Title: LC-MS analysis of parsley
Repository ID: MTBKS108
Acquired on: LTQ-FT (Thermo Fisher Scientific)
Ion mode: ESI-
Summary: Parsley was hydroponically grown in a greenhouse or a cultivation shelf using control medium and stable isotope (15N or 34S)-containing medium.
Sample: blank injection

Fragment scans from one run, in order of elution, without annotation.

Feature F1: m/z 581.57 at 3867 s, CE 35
>20%: 563.49 535.17 513.56 331.14 281.06 381.10 512.93 485.40 537.58 318.98

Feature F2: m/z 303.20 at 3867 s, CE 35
>20%: 285.25
<20%: 287.22 241.22 259.16 283.01 215.27 243.26

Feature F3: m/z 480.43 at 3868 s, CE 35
>20%: 219.09 433.85 462.32 281.07 169.08 445.06 325.68 435.13 463.27 443.93

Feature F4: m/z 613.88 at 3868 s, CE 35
>20%: 595.33 594.09 567.63 260.14 569.47 604.62 387.10 545.60 488.04 261.92

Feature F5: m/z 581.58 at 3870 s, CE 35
>20%: 563.26 535.11 319.13 532.99 566.45 259.25 501.33 281.08 541.14 355.26

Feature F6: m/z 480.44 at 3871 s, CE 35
>20%: 331.08 280.96 436.37 444.15 322.16 442.96 349.20 168.94 433.84 439.43

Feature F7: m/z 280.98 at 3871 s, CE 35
>20%: 264.98 237.13 263.11
<20%: 235.01 219.31 253.26 221.23 182.98 244.77 121.00

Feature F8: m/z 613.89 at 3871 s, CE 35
>20%: 595.65 569.48 539.17 538.41 555.49 401.20 548.24 553.45 598.12 533.90

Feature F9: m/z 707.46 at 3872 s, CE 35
>20%: 279.38 277.26 687.09 663.33 625.19 445.48
<20%: 493.07 447.35 565.97 544.17

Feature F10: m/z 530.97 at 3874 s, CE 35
>20%: 484.62 281.13 471.42 513.36 486.80 497.38 381.05 434.45 269.14 512.12

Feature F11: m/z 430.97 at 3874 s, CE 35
>20%: 384.70 169.01 412.39 387.33 413.26 187.03 261.43 392.20 281.08 385.43

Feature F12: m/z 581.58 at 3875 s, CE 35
>20%: 564.22 563.31 537.48 331.00 534.77 440.53
<20%: 485.65 269.26 381.15 513.17
